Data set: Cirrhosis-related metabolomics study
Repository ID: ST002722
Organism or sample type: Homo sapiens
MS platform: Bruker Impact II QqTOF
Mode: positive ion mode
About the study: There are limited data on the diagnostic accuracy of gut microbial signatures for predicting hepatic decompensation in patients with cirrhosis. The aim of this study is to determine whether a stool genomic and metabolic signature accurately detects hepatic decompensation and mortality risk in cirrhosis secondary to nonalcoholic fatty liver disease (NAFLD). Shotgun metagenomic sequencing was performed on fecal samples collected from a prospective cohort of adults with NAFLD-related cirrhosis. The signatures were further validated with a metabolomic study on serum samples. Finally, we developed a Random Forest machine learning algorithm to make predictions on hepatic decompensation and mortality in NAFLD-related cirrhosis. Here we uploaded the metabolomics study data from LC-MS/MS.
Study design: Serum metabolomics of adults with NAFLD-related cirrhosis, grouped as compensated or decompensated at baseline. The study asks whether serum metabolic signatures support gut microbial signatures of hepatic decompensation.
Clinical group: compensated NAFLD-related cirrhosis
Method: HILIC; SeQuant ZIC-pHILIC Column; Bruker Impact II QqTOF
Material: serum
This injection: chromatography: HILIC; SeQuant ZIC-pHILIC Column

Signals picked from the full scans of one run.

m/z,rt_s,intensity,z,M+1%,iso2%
86.096,694,5.3e2,-,-,-
282.122,694,5.0e2,-,-,-
344.135,695,6.6e2,-,-,-
304.162,697,4.0e2,-,-,-
217.039,701,6.9e2,-,-,-
276.154,702,9.4e2,-,-,-
734.338,702,6.2e2,-,-,-
119.090,702,5.6e2,-,-,-
81.031,707,5.7e2,-,-,-
116.987,707,3.7e2,-,-,-
247.209,712,5.0e2,-,-,-
280.140,712,9.1e2,-,-,-
102.128,712,5.6e2,-,-,-
294.156,713,6.3e2,-,-,-
282.119,715,4.4e2,-,-,-
280.138,716,6.2e2,-,-,-
246.206,722,2.5e3,-,-,-
217.038,722,5.0e2,-,-,-
81.031,723,4.8e2,-,-,-
263.013,723,9.7e2,-,-,-
157.061,727,6.6e2,-,-,-
86.097,730,5.8e2,-,-,-
282.120,730,4.6e2,-,-,-
203.053,731,6.8e2,-,-,-
102.129,731,4.8e2,-,-,-
114.067,732,2.2e3,-,-,-
108.056,733,5.9e2,-,-,-
298.052,733,8.8e2,-,-,-
106.086,733,4.0e2,-,-,-
119.090,734,5.6e2,-,-,-
116.986,734,5.7e2,-,-,-
217.038,735,4.7e2,-,-,-
311.200,740,4.6e2,-,-,-
734.330,740,4.4e2,-,-,-
81.031,741,6.2e2,-,-,-
698.786,741,5.2e2,-,-,-
141.041,741,4.4e2,-,-,-
102.128,741,4.0e2,-,-,-
282.119,748,6.2e2,-,-,-
175.029,749,6.5e2,-,-,-
157.081,750,1.6e3,-,-,-
178.059,751,1.8e3,-,-,-
332.140,753,6.4e2,-,-,-
158.997,753,6.1e2,-,-,-
734.334,755,4.9e2,-,-,-
83.022,756,1.4e3,-,-,-
130.110,756,5.5e2,-,-,-
81.031,756,4.9e2,-,-,-
141.040,756,4.4e2,-,-,-
171.096,756,1.4e3,-,-,-
177.008,756,4.6e2,-,-,-
102.128,758,6.6e2,-,-,-
332.140,760,7.5e2,-,-,-
147.077,761,1.5e3,-,-,-
280.138,761,9.0e2,-,-,-
137.984,762,1.5e3,-,-,-
733.832,763,9.5e2,-,-,-
120.957,763,8.2e2,-,-,-
247.209,763,4.1e2,-,-,-
311.199,763,1.7e3,-,-,-
116.001,766,1.1e3,-,-,-
595.001,766,5.7e2,-,-,-
248.021,766,2.1e3,-,-,-
478.010,766,2.1e3,-,-,-
822.988,766,1.7e3,-,-,-
937.983,766,1.7e3,-,-,-
707.998,766,1.5e3,-,-,-
230.995,766,1.5e3,-,-,-
363.014,766,1.0e3,-,-,-
313.216,766,9.9e2,-,-,-
535.507,766,8.2e2,-,-,-
595.485,766,5.8e2,-,-,-
329.209,766,5.7e2,-,-,-
827.943,766,5.1e2,-,-,-
135.024,769,1.4e3,-,-,-
157.062,769,5.2e2,-,-,-
942.943,771,7.3e2,-,-,-
295.169,772,1.5e3,-,-,-
252.977,772,6.3e2,-,-,-
121.073,773,6.2e2,-,-,-
314.222,773,8.3e2,-,-,-
125.072,775,1.1e3,-,-,-
119.090,775,6.9e2,-,-,-
282.119,775,4.9e2,-,-,-
132.103,777,7.3e2,-,-,-
126.056,777,4.0e2,-,-,-
130.051,778,9.7e2,-,-,-
228.196,779,7.2e2,-,-,-
142.939,781,6.8e2,-,-,-
158.998,782,5.5e2,-,-,-
175.028,782,5.2e2,-,-,-
141.041,783,4.8e2,-,-,-
130.109,788,6.1e2,-,-,-
247.209,788,3.5e2,-,-,-
171.096,789,1.4e3,-,-,-
102.128,789,4.5e2,-,-,-
108.056,791,9.1e2,-,-,-
264.217,791,5.7e2,-,-,-
332.140,791,5.4e2,-,-,-
111.056,793,2.2e3,-,-,-
114.067,794,2.3e3,-,-,-
158.997,797,5.1e2,-,-,-
102.128,798,8.0e2,-,-,-
116.072,798,9.4e2,-,-,-
247.209,798,4.5e2,-,-,-
72.081,798,3.8e2,-,-,-
119.089,800,5.3e2,-,-,-
130.109,802,6.3e2,-,-,-
177.008,802,4.4e2,-,-,-
158.997,804,6.6e2,-,-,-
200.041,805,7.6e2,-,-,-
81.031,805,9.7e2,-,-,-
159.052,805,5.6e2,-,-,-
357.247,806,4.4e2,-,-,-
102.128,807,4.2e2,-,-,-
116.986,810,4.3e2,-,-,-
178.059,810,2.0e3,-,-,-
332.139,811,6.0e2,-,-,-
132.102,812,6.0e2,-,-,-
116.071,812,5.2e2,-,-,-
141.040,813,4.6e2,-,-,-
733.835,816,7.1e2,-,-,-
119.090,816,6.2e2,-,-,-
130.109,817,6.0e2,-,-,-
132.103,820,6.6e2,-,-,-
217.038,821,5.7e2,-,-,-
171.099,824,6.0e2,-,-,-
733.333,825,1.1e3,-,-,-
264.216,826,4.9e2,-,-,-
159.051,830,5.0e2,-,-,-
175.029,830,7.4e2,-,-,-
311.201,830,4.5e2,-,-,-
228.196,830,4.2e2,-,-,-
130.110,831,5.4e2,-,-,-
116.071,832,6.3e2,-,-,-
81.031,833,4.8e2,-,-,-
171.097,834,5.1e2,-,-,-
141.040,835,4.4e2,-,-,-
159.051,836,7.7e2,-,-,-
132.102,836,5.0e2,-,-,-
264.216,837,7.9e2,-,-,-
119.090,838,4.6e2,-,-,-
733.828,841,6.4e2,2,80,-
72.081,844,6.0e2,-,-,-
247.210,845,4.6e2,-,-,-
86.097,845,4.2e2,-,-,-
81.031,845,7.3e2,-,-,-
228.196,846,5.2e2,-,-,-
311.198,846,5.0e2,-,-,-
200.041,848,6.9e2,-,-,-
116.071,850,6.3e2,-,-,-
159.050,852,5.3e2,-,-,-
81.031,853,5.8e2,-,-,-
155.975,853,4.8e2,-,-,-
332.140,854,4.6e2,-,-,-
116.987,854,3.4e2,-,-,-
311.200,855,6.3e2,-,-,-
130.110,855,5.7e2,-,-,-
264.217,855,6.5e2,-,-,-
175.029,857,7.4e2,-,-,-
102.128,858,3.5e2,-,-,-
116.071,859,7.7e2,-,-,-
125.072,859,6.0e2,-,-,-
733.330,861,7.1e2,-,-,-
224.113,862,5.6e2,-,-,-
247.210,862,3.9e2,-,-,-
132.103,865,6.4e2,-,-,-
119.090,865,5.2e2,-,-,-
130.109,867,6.3e2,-,-,-
332.142,869,4.3e2,-,-,-
125.071,870,5.5e2,-,-,-
315.231,870,5.2e2,-,-,-
81.031,870,5.5e2,-,-,-
175.029,871,6.2e2,-,-,-
190.165,873,8.7e2,-,-,-
119.090,873,4.6e2,-,-,-
130.087,879,8.9e2,-,-,-
332.137,882,4.6e2,-,-,-
72.081,884,5.0e2,-,-,-
176.148,886,6.5e2,-,-,-
119.090,886,5.6e2,-,-,-
205.156,887,5.3e2,-,-,-
311.200,889,6.1e2,-,-,-
733.325,889,1.0e3,2,87,-
116.071,892,5.1e2,-,-,-
142.948,893,4.0e2,-,-,-
111.056,893,7.3e2,-,-,-
228.195,893,4.8e2,-,-,-
143.055,893,6.3e2,-,-,-
116.986,897,5.2e2,-,-,-
157.081,897,5.1e2,-,-,-
733.323,897,5.1e2,-,-,-
130.109,897,4.3e2,-,-,-
733.333,900,9.6e2,-,-,-
332.139,900,4.8e2,-,-,-
81.031,900,6.7e2,-,-,-
102.128,900,7.7e2,-,-,-
228.196,900,4.7e2,-,-,-
175.029,901,6.1e2,-,-,-
311.200,904,7.1e2,-,-,-
111.056,905,9.0e2,-,-,-
315.231,906,6.2e2,-,-,-
264.215,907,5.1e2,-,-,-
159.051,908,4.0e2,-,-,-
132.103,911,5.8e2,-,-,-
175.029,914,4.1e2,-,-,-
158.997,918,8.2e2,-,-,-
371.243,918,6.2e2,-,-,-
132.103,918,6.5e2,-,-,-
183.111,919,1.1e3,-,-,-
162.133,919,1.6e3,-,-,-
159.052,919,4.9e2,-,-,-
157.082,919,4.3e2,-,-,-
130.087,921,2.4e3,-,-,-
733.332,923,9.5e2,-,-,-
175.145,923,4.3e2,-,-,-
110.071,925,9.2e2,-,-,-
159.051,926,4.2e2,-,-,-
98.975,928,1.4e3,-,-,-
264.217,928,7.0e2,-,-,-
191.139,928,6.5e2,-,-,-
274.022,929,6.2e2,-,-,-
315.232,929,5.6e2,-,-,-
733.834,931,7.0e2,-,-,-
81.031,932,4.4e2,-,-,-
177.007,934,6.2e2,-,-,-
311.199,935,7.5e2,-,-,-
158.998,935,5.0e2,-,-,-
125.072,936,5.1e2,-,-,-
332.141,937,5.2e2,-,-,-
371.240,938,6.3e2,-,-,-
158.997,941,4.2e2,-,-,-
315.232,942,5.7e2,-,-,-
132.102,942,5.2e2,-,-,-
217.038,942,3.9e2,-,-,-
264.217,943,5.9e2,-,-,-
331.147,947,1.5e3,-,-,-
102.127,950,7.0e2,-,-,-
733.837,950,5.7e2,-,-,-
82.026,956,4.6e2,-,-,-
733.333,958,9.5e2,-,-,-
189.135,958,7.3e2,-,-,-
132.103,960,7.0e2,-,-,-
173.986,961,5.2e2,-,-,-
371.240,963,9.4e2,-,-,-
110.072,963,7.9e2,-,-,-
332.141,963,4.8e2,-,-,-
337.172,965,1.2e3,-,-,-
315.199,968,1.2e3,-,-,-
493.243,968,5.8e2,-,-,-
294.221,969,1.1e3,-,-,-
623.377,970,7.2e2,-,-,-
112.076,970,5.8e2,-,-,-
101.107,971,1.1e3,-,-,-
149.119,972,1.8e3,-,-,-
477.271,973,9.5e2,-,-,-
212.096,973,7.3e2,-,-,-
85.084,973,8.2e2,-,-,-
102.091,974,9.5e2,-,-,-
81.031,976,4.5e2,-,-,-
119.090,978,6.5e2,-,-,-
358.200,980,5.5e2,-,-,-
733.331,981,6.5e2,-,-,-
191.078,983,6.0e2,-,-,-
337.172,983,1.6e3,-,-,-
158.996,984,5.0e2,-,-,-
110.071,984,4.1e2,-,-,-
125.071,985,6.0e2,-,-,-
279.202,988,1.2e3,-,-,-
175.029,989,6.5e2,-,-,-
733.830,989,4.3e2,-,-,-
125.072,992,4.5e2,-,-,-
132.103,994,6.0e2,-,-,-
190.137,998,4.8e2,-,-,-
135.103,999,5.8e2,-,-,-
295.151,999,5.3e2,-,-,-
177.061,1002,6.6e2,-,-,-
73.065,1002,4.5e2,-,-,-
733.831,1002,4.4e2,-,-,-
311.200,1005,5.5e2,-,-,-
175.028,1005,6.1e2,-,-,-
309.165,1008,6.0e2,-,-,-
295.148,1010,4.8e2,-,-,-
155.975,1011,1.3e3,-,-,-
116.987,1011,4.2e2,-,-,-
158.997,1012,4.7e2,-,-,-
733.333,1013,6.2e2,-,-,-
264.216,1014,4.7e2,-,-,-
277.012,1015,4.3e2,-,-,-
733.833,1016,5.7e2,-,-,-
175.028,1016,6.7e2,-,-,-
217.039,1017,5.9e2,-,-,-
173.985,1017,6.9e2,-,-,-
125.072,1017,5.4e2,-,-,-
158.996,1017,4.6e2,-,-,-
140.068,1018,5.9e2,-,-,-
349.229,1020,8.1e2,-,-,-
132.103,1020,5.0e2,-,-,-
82.026,1021,9.1e2,-,-,-
371.211,1021,7.6e2,-,-,-
292.197,1023,1.6e3,-,-,-
140.069,1023,1.4e3,-,-,-
130.098,1023,1.1e3,-,-,-
404.973,1026,1.5e3,-,-,-
240.967,1026,1.4e3,-,-,-
179.090,1029,1.1e3,-,-,-
547.097,1029,1.1e3,-,-,-
344.985,1029,6.1e2,-,-,-
383.089,1032,1.6e3,-,-,-
747.500,1032,1.6e3,-,-,-
788.504,1032,1.4e3,-,-,-
739.993,1032,1.3e3,-,-,-
465.092,1032,1.3e3,-,-,-
821.996,1032,1.2e3,-,-,-
623.998,1032,1.2e3,-,-,-
904.001,1032,1.0e3,-,-,-
986.001,1032,7.5e2,-,-,-
870.511,1035,1.3e3,-,-,-
301.085,1035,8.6e2,-,-,-
945.003,1035,8.6e2,-,-,-
256.987,1035,4.9e2,-,-,-
829.508,1038,1.4e3,-,-,-
673.004,1038,1.2e3,-,-,-
888.350,1038,6.4e2,-,-,-
861.012,1038,6.1e2,-,-,-
244.954,1038,5.5e2,-,-,-
631.506,1041,2.2e3,-,-,-
970.344,1041,7.3e2,3,118,-
228.983,1041,6.8e2,-,-,-
543.984,1041,5.1e2,-,-,-
833.685,1041,4.9e2,-,-,-
490.964,1041,4.9e2,-,-,-
419.993,1044,2.3e3,1,26,-
998.015,1044,8.0e2,-,-,-
515.178,1044,7.9e2,-,-,-
837.507,1044,7.0e2,-,-,-
104.948,1044,6.8e2,-,-,-
878.513,1044,6.6e2,-,-,-
866.349,1044,5.1e2,-,-,-
104.904,1044,4.8e2,-,-,-
893.017,1047,1.8e3,-,-,-
1002.358,1047,1.3e3,3,127,-
953.016,1047,1.3e3,-,-,-
975.695,1047,1.0e3,-,-,-
993.511,1047,9.2e2,2,138,-
943.017,1047,8.4e2,-,-,-
789.992,1047,8.1e2,-,-,-
529.024,1047,7.3e2,-,-,-
556.511,1047,7.1e2,-,-,-
788.352,1047,6.6e2,-,-,-
960.524,1047,6.5e2,-,-,-
816.349,1047,5.2e2,-,-,-
679.207,1047,5.2e2,-,-,-
201.011,1047,4.9e2,-,-,-
839.021,1047,4.9e2,-,-,-
590.004,1050,2.4e3,2,35,-
980.031,1050,1.7e3,-,-,-
815.689,1050,1.5e3,-,-,-
205.006,1050,1.5e3,-,-,-
920.357,1050,1.4e3,3,107,-
948.023,1050,1.3e3,-,-,-
502.997,1050,1.3e3,-,-,-
871.010,1050,1.1e3,-,-,-
283.014,1050,1.1e3,-,-,-
893.688,1050,8.9e2,-,-,-
980.368,1050,8.8e2,-,-,-
948.358,1050,8.8e2,-,-,-
163.035,1050,7.4e2,-,-,-
597.191,1050,6.4e2,-,-,-
256.990,1050,6.0e2,-,-,-
783.680,1050,5.9e2,-,-,-
515.310,1050,5.7e2,-,-,-
761.219,1050,4.9e2,-,-,-
1000.521,1053,2.4e3,1,25,-
870.359,1053,2.2e3,3,101,-
925.360,1053,2.2e3,-,-,-
979.694,1053,2.1e3,1,29,-
952.361,1053,1.9e3,-,-,-
947.688,1053,1.6e3,-,-,-
843.355,1053,1.6e3,-,-,-
952.696,1053,1.6e3,-,-,-
975.024,1053,1.5e3,-,-,-
920.349,1053,1.4e3,3,106,-
898.359,1053,1.4e3,-,-,-
975.356,1053,1.2e3,-,-,-
865.686,1053,1.2e3,3,114,-
811.018,1053,8.6e2,3,79,-
447.021,1053,6.2e2,-,-,-
557.005,1053,6.0e2,-,-,-
119.008,1053,5.5e2,-,-,-
186.979,1056,2.2e3,-,-,-
898.024,1056,1.8e3,-,-,-
838.352,1056,1.5e3,-,-,-
893.351,1056,1.4e3,-,-,-
911.508,1056,1.2e3,-,-,-
269.121,1056,9.9e2,-,-,-
165.014,1056,9.7e2,-,-,-
925.694,1056,9.3e2,-,-,-
146.020,1056,9.0e2,-,-,-
269.218,1056,7.5e2,-,-,-
